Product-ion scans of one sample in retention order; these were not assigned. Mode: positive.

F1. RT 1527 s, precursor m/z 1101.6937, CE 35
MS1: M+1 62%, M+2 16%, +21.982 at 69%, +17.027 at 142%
Product m/z: 339.1543,485.2786,486.2665,504.2528,607.1877,647.3170,665.3519,745.1512,891.4695,892.4736,970.5436,988.5154,1043.4316,1083.6738
norm. int.: 6,22,6,5,10,25,100,3,6,6,9,4,18,31

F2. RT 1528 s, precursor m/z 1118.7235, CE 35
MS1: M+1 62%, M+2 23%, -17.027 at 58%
Product m/z: 579.8173,666.4856,880.1401,918.2880,937.9326,1100.2405
norm. int.: 18,57,26,29,100,16

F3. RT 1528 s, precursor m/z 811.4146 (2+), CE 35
Product m/z: 666.1522,679.8529,680.4868,723.0289,727.7123,736.5984,737.4897,788.1028,793.1716,801.8295,1065.5063,1164.5649,1165.6313,1221.6687
norm. int.: 16,28,35,8,5,100,23,17,8,5,9,16,10,7

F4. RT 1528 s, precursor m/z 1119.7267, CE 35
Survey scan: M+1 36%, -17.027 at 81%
Product m/z: 679.3014,810.3862,863.5287,866.6123,895.1309,1006.1603,1077.1830,1083.8212,1084.8318,1092.1567
norm. int.: 62,100,15,54,33,50,43,24,80,67

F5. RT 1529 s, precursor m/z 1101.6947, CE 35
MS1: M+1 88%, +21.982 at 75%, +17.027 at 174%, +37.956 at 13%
Product m/z: 339.3369,485.3517,486.3559,504.1227,607.2617,632.3678,647.4188,665.2477,891.4197,892.3455,970.4209,1043.3860,1073.5179,1083.6169
norm. int.: 7,21,7,6,12,4,37,100,11,9,6,20,4,37

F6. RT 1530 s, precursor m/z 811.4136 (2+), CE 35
Product m/z: 665.8103,666.5286,680.2608,681.0861,722.3882,723.0754,736.6907,737.4714,788.2835,793.7199,1066.5348,1164.5635,1165.5822,1222.6357
norm. int.: 6,11,50,11,6,10,100,25,14,10,6,12,11,7

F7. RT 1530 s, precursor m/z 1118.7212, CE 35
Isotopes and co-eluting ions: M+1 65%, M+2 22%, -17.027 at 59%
Product m/z: 340.1883,499.4850,662.3135,838.5756,956.1492,980.5258,1078.6996,1090.8737
norm. int.: 28,24,30,100,39,47,34,38

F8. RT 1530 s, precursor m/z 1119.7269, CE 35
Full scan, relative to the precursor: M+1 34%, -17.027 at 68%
Product m/z: 683.3279,751.3278,837.4049,845.9949,906.7137,960.1948,1072.0400,1087.0134
norm. int.: 27,22,17,69,60,100,44,37

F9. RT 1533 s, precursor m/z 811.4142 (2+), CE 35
Product m/z: 665.8389,666.5443,680.0660,680.9775,722.6315,736.3240,737.0121,788.1431,793.6072,801.7292,1065.6263,1164.5372,1165.5938,1221.6362
norm. int.: 8,11,72,12,23,67,100,29,11,9,11,22,17,8

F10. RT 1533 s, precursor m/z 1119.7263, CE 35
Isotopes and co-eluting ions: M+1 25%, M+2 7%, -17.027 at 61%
Product m/z: 324.3608,340.1003,494.3785,665.9878,719.2531,751.4478,784.8073,788.4261,907.2341,995.5204,1044.4800,1076.7708
norm. int.: 17,28,43,54,46,86,33,25,39,57,100,50

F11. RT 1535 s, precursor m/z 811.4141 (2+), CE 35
Product m/z: 666.2155,680.1636,680.9680,722.7724,736.4225,737.0834,788.2525,793.1787,793.8436,1065.4788,1066.4951,1164.6876,1165.5820,1222.5984
norm. int.: 19,60,16,16,47,100,22,7,8,9,9,11,20,8

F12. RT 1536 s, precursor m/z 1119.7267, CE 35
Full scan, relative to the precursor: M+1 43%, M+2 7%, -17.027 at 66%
Product m/z: 548.9668,583.4454,751.2626,758.5013,828.0933,914.1827,957.4049,1061.6292,1069.5579,1072.9989,1083.6172
norm. int.: 26,65,50,13,100,95,31,13,11,29,38

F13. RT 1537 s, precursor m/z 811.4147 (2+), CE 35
Product m/z: 666.0479,680.0706,680.9200,722.4280,723.0894,736.3393,736.9828,788.1597,793.0789,1065.4626,1164.5195,1165.5715,1221.6465,1222.5580
norm. int.: 15,73,11,11,8,81,100,26,11,10,27,18,9,9

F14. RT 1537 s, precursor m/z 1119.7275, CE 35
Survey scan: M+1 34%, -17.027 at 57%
Product m/z: 575.3909,649.2096,742.1301,777.2993,818.1285,895.9418,1086.7070
norm. int.: 29,31,66,51,19,77,100

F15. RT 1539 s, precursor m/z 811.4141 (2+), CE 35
Product m/z: 666.1680,680.2936,722.7430,736.6601,737.5094,787.8831,788.5405,794.0386,1065.5397,1066.5811,1164.5389,1165.5615,1166.6233,1222.6296
norm. int.: 11,55,12,100,28,6,16,6,5,6,12,15,6,7

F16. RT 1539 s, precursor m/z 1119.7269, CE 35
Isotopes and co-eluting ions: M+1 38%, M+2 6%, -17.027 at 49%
Product m/z: 563.4785,722.3480,751.3018,836.8660,895.2457,952.2710,957.2340,987.1794,1045.6453,1101.2986
norm. int.: 56,24,65,40,28,21,23,49,71,100

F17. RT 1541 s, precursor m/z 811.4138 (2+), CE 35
Product m/z: 666.1146,680.0594,680.9770,722.6810,727.7309,736.6102,737.4979,787.8263,788.4990,794.0651,1065.5240,1164.5732,1165.6227,1221.6357
norm. int.: 11,43,8,10,4,100,11,9,13,4,6,14,9,6

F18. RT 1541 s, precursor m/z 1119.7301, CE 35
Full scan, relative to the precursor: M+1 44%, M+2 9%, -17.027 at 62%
Product m/z: 501.7844,586.5375,683.3347,712.2253,775.6998,814.3821,830.5975,874.1869,923.1110,997.4824,1055.4935,1100.1348,1100.9604,1102.7327
norm. int.: 67,22,54,61,79,96,72,42,23,34,22,27,100,38

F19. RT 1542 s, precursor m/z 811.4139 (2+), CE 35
Product m/z: 666.1591,680.1044,680.9642,722.3484,723.1483,736.6346,737.4417,788.1943,793.6464,1065.4751,1164.6056,1165.5416,1221.5555,1222.6682
norm. int.: 12,51,9,7,10,100,23,20,9,8,14,11,5,7

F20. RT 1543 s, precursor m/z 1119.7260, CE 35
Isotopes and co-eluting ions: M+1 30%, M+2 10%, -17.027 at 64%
Product m/z: 469.7546,579.6571,649.4067,830.5942,1101.9829
norm. int.: 100,55,82,64,54

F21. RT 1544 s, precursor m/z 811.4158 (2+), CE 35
Product m/z: 666.1057,680.1048,680.9647,722.3751,723.0949,736.6531,737.5131,788.1154,793.6979,1065.5532,1164.5229,1165.5524,1221.6165,1222.6460
norm. int.: 11,45,10,6,8,100,13,19,7,8,15,10,7,5

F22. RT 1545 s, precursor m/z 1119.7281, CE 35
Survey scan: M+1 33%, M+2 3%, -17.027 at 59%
Product m/z: 631.4080,683.5986,853.5002,913.3801,982.9598,1021.5566,1035.5087,1057.1399,1062.0244,1091.7466,1101.2285
norm. int.: 35,14,16,55,15,23,100,38,57,36,17

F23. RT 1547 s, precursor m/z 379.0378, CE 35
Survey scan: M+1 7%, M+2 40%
Product m/z: 310.0544,310.9637
norm. int.: 42,100

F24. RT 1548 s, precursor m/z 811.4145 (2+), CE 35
Product m/z: 665.8470,666.5490,680.1985,681.0242,722.6630,736.3331,737.0293,788.1821,789.0804,793.1843,1065.4808,1164.5665,1165.5713,1221.5735
norm. int.: 8,10,57,10,14,52,100,22,8,8,8,14,19,8

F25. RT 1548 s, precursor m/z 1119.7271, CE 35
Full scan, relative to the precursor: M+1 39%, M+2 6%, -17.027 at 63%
Product m/z: 665.3087,681.2112,747.5767,751.4109,842.0763,870.4143,957.3065,1030.5876,1061.5688,1073.0958,1076.8634
norm. int.: 44,15,11,28,59,59,100,44,37,39,36

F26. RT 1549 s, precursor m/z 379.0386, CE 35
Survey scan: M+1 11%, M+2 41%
Product m/z: 310.0146,310.9964
norm. int.: 31,100

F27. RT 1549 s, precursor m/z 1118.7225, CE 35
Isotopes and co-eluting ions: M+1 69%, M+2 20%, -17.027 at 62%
Product m/z: 709.9590,794.2151,840.2681,971.5354
norm. int.: 46,64,100,27

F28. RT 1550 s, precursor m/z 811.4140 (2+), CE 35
Product m/z: 666.1437,680.1118,680.9568,722.7264,727.9772,736.6155,737.4124,788.1829,793.2471,1065.4946,1066.4302,1164.5623,1165.5570,1221.6421
norm. int.: 12,48,11,14,6,100,14,20,7,6,5,15,12,7

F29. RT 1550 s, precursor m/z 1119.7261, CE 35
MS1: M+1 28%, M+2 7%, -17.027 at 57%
Product m/z: 323.8219,765.2368,810.8785,913.9974,1075.4039,1084.0415,1102.3418
norm. int.: 25,42,56,100,33,19,45

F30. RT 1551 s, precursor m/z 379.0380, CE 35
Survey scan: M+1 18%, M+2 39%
Product m/z: 309.9919,310.9637
norm. int.: 29,100

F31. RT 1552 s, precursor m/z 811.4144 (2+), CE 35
Product m/z: 665.8973,666.5974,679.8397,680.4953,722.7321,736.3178,737.0138,788.1769,788.9471,793.6779,801.7939,1065.4226,1164.6235,1165.6812
norm. int.: 9,12,31,54,15,59,100,23,10,11,8,9,21,15

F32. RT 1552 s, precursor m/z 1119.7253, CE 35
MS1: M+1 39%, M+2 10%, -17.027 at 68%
Product m/z: 723.3503,783.9423,895.5220,911.0684,1007.0392,1076.7345,1087.6497
norm. int.: 100,41,36,17,19,41,25

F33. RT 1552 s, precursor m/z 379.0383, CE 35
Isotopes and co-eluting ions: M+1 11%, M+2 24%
Product m/z: 310.0158,310.9749
norm. int.: 30,100

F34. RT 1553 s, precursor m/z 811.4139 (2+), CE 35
Product m/z: 666.0941,679.8113,680.5043,722.6832,736.6093,737.4587,788.1111,793.2030,794.0492,801.7720,1065.5117,1164.4978,1165.5538,1222.5669
norm. int.: 12,27,28,12,100,18,17,6,7,5,7,17,11,5

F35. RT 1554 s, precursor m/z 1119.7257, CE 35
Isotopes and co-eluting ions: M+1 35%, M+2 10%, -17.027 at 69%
Product m/z: 651.0234,723.3323,781.8832,1048.5422,1091.8921,1101.5745
norm. int.: 31,43,44,23,100,57

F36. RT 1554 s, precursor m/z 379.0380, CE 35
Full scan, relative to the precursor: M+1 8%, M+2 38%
Product m/z: 310.0498,311.0023
norm. int.: 34,100

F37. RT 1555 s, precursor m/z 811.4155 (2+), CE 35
Product m/z: 666.1120,680.1225,680.9313,722.7590,736.6742,737.4714,787.8776,788.5925,793.8289,801.6967,1065.4993,1164.4879,1165.5245,1221.6433
norm. int.: 13,47,10,13,100,23,9,13,5,5,6,11,12,8

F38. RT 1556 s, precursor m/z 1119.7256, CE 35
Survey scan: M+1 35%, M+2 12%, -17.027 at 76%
Product m/z: 422.3964,655.2973,710.2855,826.9468,852.5657,1070.2125,1075.4954,1101.2333,1102.3547
norm. int.: 26,28,7,30,60,63,100,33,26

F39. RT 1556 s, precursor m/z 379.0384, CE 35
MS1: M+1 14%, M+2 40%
Product m/z: 310.0046,311.0558
norm. int.: 31,100

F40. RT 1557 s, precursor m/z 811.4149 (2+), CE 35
Product m/z: 666.2171,680.1116,681.0591,722.7292,736.3176,737.0303,788.1683,788.9219,793.1656,801.7779,1065.4929,1164.5305,1165.5427,1221.5756
norm. int.: 17,65,13,16,67,100,27,7,8,8,8,22,16,10

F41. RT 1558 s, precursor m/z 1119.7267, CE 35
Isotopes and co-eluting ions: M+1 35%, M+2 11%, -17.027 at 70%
Product m/z: 651.3000,732.8044,909.3193,955.5101,1029.8394,1091.5940,1092.8918,1101.5205
norm. int.: 24,48,17,41,41,45,40,100

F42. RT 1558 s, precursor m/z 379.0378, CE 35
Product m/z: 309.9759,310.9866
norm. int.: 30,100

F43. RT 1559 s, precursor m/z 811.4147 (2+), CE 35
Product m/z: 666.1550,680.1791,680.8785,723.0569,736.6465,737.4497,787.8629,788.5814,793.5955,1065.5979,1164.5242,1165.5654,1221.5552,1222.5708
norm. int.: 11,49,10,8,100,24,8,19,8,7,14,14,6,5

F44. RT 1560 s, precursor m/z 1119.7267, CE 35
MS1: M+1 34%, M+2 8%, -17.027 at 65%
Product m/z: 407.4932,744.2411,895.1995,990.3333,1005.8929,1008.8873,1022.3492,1037.4756
norm. int.: 19,85,87,79,100,40,59,62

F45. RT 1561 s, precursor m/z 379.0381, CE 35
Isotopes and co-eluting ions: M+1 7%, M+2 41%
Product m/z: 309.9787,310.9743
norm. int.: 32,100

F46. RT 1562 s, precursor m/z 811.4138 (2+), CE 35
Product m/z: 666.1185,680.1496,681.0036,723.0917,736.6583,737.5315,788.2292,788.9809,793.3346,801.7162,994.5582,1164.5137,1165.5851,1222.5308
norm. int.: 13,48,11,9,100,25,18,8,6,5,5,15,16,6

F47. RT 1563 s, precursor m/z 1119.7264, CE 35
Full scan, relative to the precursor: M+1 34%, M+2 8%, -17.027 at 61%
Product m/z: 638.3411,707.6952,828.5770,866.7478,945.4221,1023.7566,1095.8136
norm. int.: 39,15,17,7,12,18,100

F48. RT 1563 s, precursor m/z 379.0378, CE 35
Product m/z: 309.9667,310.9720
norm. int.: 32,100

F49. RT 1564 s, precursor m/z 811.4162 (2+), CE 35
Product m/z: 666.1208,679.7731,680.4542,722.6753,727.9594,736.6323,737.4664,787.8513,788.5346,793.2339,801.9304,1065.5133,1164.5457,1165.5667
norm. int.: 12,18,31,11,6,100,20,8,14,8,7,6,14,12

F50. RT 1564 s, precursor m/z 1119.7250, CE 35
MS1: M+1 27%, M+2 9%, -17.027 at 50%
Product m/z: 363.1251,405.9920,591.5773,907.0449,957.4579,974.5590,1075.8545
norm. int.: 29,26,27,34,100,44,18

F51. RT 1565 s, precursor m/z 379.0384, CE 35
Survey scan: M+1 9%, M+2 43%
Product m/z: 310.0033,311.0076
norm. int.: 31,100

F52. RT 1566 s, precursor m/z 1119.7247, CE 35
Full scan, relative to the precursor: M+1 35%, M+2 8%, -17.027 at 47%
Product m/z: 819.0656,922.7240,957.4117,959.2715,1054.0552,1055.6282
norm. int.: 34,43,100,70,74,18

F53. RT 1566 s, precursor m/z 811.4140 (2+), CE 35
Product m/z: 666.1069,679.8125,680.4780,722.6348,736.6655,737.4482,788.2436,793.3226,1066.4333,1164.5349,1165.6270,1166.5776,1221.6205,1222.5944
norm. int.: 14,26,40,12,100,35,20,7,6,14,15,6,7,6

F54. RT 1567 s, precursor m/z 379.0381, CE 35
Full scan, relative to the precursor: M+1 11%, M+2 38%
Product m/z: 310.1086,311.0387
norm. int.: 38,100

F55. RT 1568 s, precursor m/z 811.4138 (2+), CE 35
Product m/z: 666.1301,680.1620,680.9762,722.6647,727.7556,736.6336,737.4793,788.0702,793.7108,1065.4360,1066.4860,1164.4796,1165.6704,1221.6045
norm. int.: 14,45,11,12,6,100,25,15,9,6,6,14,11,6

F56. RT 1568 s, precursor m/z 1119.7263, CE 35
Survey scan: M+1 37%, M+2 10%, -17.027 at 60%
Product m/z: 503.0783,504.3683,610.9847,654.3995,665.2277,777.0472,910.4901,923.3208,949.2682,1095.3049,1103.4055
norm. int.: 6,12,18,17,14,12,8,7,35,100,28

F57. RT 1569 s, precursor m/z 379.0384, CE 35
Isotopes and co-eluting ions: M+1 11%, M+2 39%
Product m/z: 309.9276,310.9297
norm. int.: 28,100

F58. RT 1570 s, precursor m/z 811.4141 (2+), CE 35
Product m/z: 665.8827,666.5891,680.1270,681.0018,722.7026,736.3265,737.0318,788.2397,793.2250,1065.5223,1164.5615,1165.6099,1221.6694,1222.6366
norm. int.: 9,13,62,16,18,61,100,27,9,9,22,18,8,7

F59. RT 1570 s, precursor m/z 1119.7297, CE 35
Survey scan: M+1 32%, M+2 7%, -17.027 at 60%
Product m/z: 639.7975,749.3454,795.1104,921.1569,1059.4912,1069.1875,1091.9473,1101.6511
norm. int.: 29,13,15,22,18,100,27,65

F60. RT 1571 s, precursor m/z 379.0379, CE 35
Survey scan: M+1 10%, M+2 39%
Product m/z: 310.1330,311.0220
norm. int.: 43,100

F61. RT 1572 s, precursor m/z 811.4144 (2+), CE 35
Product m/z: 666.2144,680.1942,680.9871,722.7782,736.7495,737.5204,788.5032,793.5621,801.7617,1065.4835,1066.5432,1164.6450,1165.6335,1222.6333
norm. int.: 11,50,15,14,100,33,22,13,6,7,7,8,18,9

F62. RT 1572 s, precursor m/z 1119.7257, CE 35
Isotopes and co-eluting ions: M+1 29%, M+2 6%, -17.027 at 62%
Product m/z: 342.1617,437.5233,595.5129,655.5178,810.8154,834.7183,838.5504,868.6395,877.2362,895.3862,1048.2101,1101.0743
norm. int.: 45,57,33,32,100,33,51,24,24,20,41,64

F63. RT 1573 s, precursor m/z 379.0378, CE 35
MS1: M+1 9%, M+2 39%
Product m/z: 309.9419,310.9573
norm. int.: 30,100

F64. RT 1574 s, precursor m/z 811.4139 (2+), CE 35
Product m/z: 666.6735,680.1402,680.9522,723.0740,736.3237,737.0361,788.2085,793.2673,794.0138,1065.4719,1066.4697,1164.5177,1165.5515,1221.5790
norm. int.: 9,68,12,17,54,100,22,10,9,7,7,17,15,8

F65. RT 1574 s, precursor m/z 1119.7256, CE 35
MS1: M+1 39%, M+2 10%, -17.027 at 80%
Product m/z: 828.3389,863.8539,876.9938,939.9282,966.6232,1019.4036,1043.3204,1101.8477,1102.7598
norm. int.: 48,16,20,100,35,85,29,31,37

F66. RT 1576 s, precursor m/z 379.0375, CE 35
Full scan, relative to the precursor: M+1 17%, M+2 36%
Product m/z: 310.0524,310.9810
norm. int.: 35,100

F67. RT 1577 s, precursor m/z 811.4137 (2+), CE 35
Product m/z: 666.1230,680.1666,681.0075,722.5386,723.1440,736.6743,737.5324,788.2043,793.4319,801.7513,1065.4998,1164.5045,1165.5730,1222.5548
norm. int.: 12,50,13,6,9,100,18,16,10,5,8,13,14,7

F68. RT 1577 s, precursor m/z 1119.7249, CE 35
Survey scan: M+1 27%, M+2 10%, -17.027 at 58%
Product m/z: 655.4456,972.4202
norm. int.: 92,100

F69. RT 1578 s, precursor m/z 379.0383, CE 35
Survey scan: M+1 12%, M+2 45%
Product m/z: 310.1124,311.0265
norm. int.: 40,100

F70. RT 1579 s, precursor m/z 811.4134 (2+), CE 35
Product m/z: 666.1761,679.8542,680.5446,722.7392,727.9536,736.6516,737.5777,788.5316,793.3212,1065.4611,1066.4746,1164.5498,1165.5308,1221.7688
norm. int.: 12,23,37,14,5,100,23,16,10,6,6,16,11,6

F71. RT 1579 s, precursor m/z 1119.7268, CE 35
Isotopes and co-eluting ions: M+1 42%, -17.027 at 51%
Product m/z: 609.4344,665.5292,776.0430,957.4497,963.0251,977.0175,1011.6133,1069.6660
norm. int.: 100,17,34,57,13,89,28,59

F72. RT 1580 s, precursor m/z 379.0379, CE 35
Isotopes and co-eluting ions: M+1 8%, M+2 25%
Product m/z: 310.1390,311.0250
norm. int.: 36,100

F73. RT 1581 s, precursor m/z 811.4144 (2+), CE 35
Product m/z: 665.8694,666.5415,680.3803,723.1303,736.6404,737.4556,788.2224,793.2770,802.1985,1066.5082,1164.5225,1165.6027,1221.5850,1222.6311
norm. int.: 7,8,56,11,100,22,19,7,7,6,12,15,6,6

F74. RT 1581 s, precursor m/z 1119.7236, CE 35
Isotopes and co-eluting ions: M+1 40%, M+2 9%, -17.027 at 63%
Product m/z: 542.1342,695.5531,812.4807,841.2583,883.1552,937.1776,956.7224,957.4156,1006.7788,1101.5917
norm. int.: 43,100,15,20,39,13,5,16,6,10

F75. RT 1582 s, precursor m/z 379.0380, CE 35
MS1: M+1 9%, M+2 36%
Product m/z: 309.9715,310.9570
norm. int.: 33,100

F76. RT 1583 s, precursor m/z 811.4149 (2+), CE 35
Product m/z: 666.0547,679.8265,680.4753,722.5859,736.3163,737.0126,787.8072,788.6559,793.2628,801.8226,1065.5480,1164.5476,1165.5576,1221.5747
norm. int.: 19,46,48,19,86,100,17,20,13,12,13,27,17,10

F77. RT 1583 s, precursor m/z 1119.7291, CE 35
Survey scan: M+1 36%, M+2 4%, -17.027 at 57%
Product m/z: 520.9560,593.2051,796.5044,957.8152,1009.3795,1034.2100,1102.1256
norm. int.: 23,42,23,59,32,19,100

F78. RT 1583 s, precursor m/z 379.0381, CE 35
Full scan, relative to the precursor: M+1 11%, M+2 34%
Product m/z: 310.0459,310.9662
norm. int.: 41,100

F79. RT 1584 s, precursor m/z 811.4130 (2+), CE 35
Product m/z: 666.1396,680.1346,680.9141,722.8551,728.0074,736.3582,737.0177,788.2221,793.5863,1065.4890,1066.5054,1164.5289,1165.5905,1222.5745
norm. int.: 15,65,12,15,8,54,100,19,10,8,10,19,21,7

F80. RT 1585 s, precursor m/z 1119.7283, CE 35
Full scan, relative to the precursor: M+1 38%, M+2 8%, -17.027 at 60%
Product m/z: 663.7199,781.1304,939.3778,1005.6671,1091.5913
norm. int.: 39,100,74,36,53

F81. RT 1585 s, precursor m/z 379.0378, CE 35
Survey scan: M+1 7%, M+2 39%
Product m/z: 309.9869,310.9688
norm. int.: 32,100

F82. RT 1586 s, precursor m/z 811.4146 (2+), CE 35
Product m/z: 666.2181,679.8358,680.4594,722.7571,723.5370,736.4669,737.0686,788.2699,793.2491,794.0746,1066.4993,1164.5742,1165.5632,1166.5962
norm. int.: 21,26,48,17,7,75,100,21,10,9,11,18,18,7

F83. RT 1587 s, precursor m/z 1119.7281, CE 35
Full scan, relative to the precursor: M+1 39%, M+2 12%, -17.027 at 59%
Product m/z: 638.6641,722.6027,727.9279,884.3701,1101.0096
norm. int.: 40,37,100,33,46

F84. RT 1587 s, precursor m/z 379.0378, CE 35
Product m/z: 309.9191,310.9501
norm. int.: 32,100

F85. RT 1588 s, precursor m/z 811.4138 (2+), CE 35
Product m/z: 666.2300,679.8189,680.4589,722.7256,736.6406,737.4791,788.1525,793.7328,801.8101,1065.4866,1066.5066,1164.6228,1165.6011,1221.7026
norm. int.: 14,16,39,12,100,25,18,6,6,6,7,17,13,5

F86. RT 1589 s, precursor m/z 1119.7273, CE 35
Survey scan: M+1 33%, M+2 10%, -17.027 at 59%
Product m/z: 430.3902,602.1351,611.5538,635.0423,745.3999,776.7236,857.7385,859.2650,947.2456,985.3668,1087.3052,1091.5750
norm. int.: 19,57,35,100,49,28,63,48,41,27,66,31

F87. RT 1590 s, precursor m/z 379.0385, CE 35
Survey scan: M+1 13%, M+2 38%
Product m/z: 309.9903,310.9679
norm. int.: 30,100

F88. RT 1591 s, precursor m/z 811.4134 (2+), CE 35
Product m/z: 665.8601,666.5369,680.1227,681.1051,722.4461,723.0781,736.6455,737.5401,787.9395,788.6207,801.7200,1065.5327,1164.4948,1165.5964
norm. int.: 7,6,43,7,9,7,100,20,7,10,7,7,14,10

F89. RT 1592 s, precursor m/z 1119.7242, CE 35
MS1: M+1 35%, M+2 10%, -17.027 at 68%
Product m/z: 665.2327,667.5472,723.4883,819.5956,828.1873,852.5989,939.5911,956.3842,998.2445,1101.5793
norm. int.: 40,12,30,66,54,39,25,36,49,100

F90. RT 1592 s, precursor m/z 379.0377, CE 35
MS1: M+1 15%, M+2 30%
Product m/z: 310.0040,310.9665
norm. int.: 31,100

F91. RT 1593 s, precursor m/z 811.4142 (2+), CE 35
Product m/z: 666.1143,680.1240,681.0117,723.1450,736.6445,737.4521,788.5806,793.3636,794.2354,1065.5233,1164.5797,1165.5769,1221.6567,1222.5455
norm. int.: 15,47,13,16,100,24,15,9,7,7,14,11,6,6

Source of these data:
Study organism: Brassica oleracea var. capitata
MS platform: LTQ-FT (Thermo Fisher Scientific)
Sample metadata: tissue: leaf; cultivar: Kanpachi; organism: Brassica oleracea var. capitata
Data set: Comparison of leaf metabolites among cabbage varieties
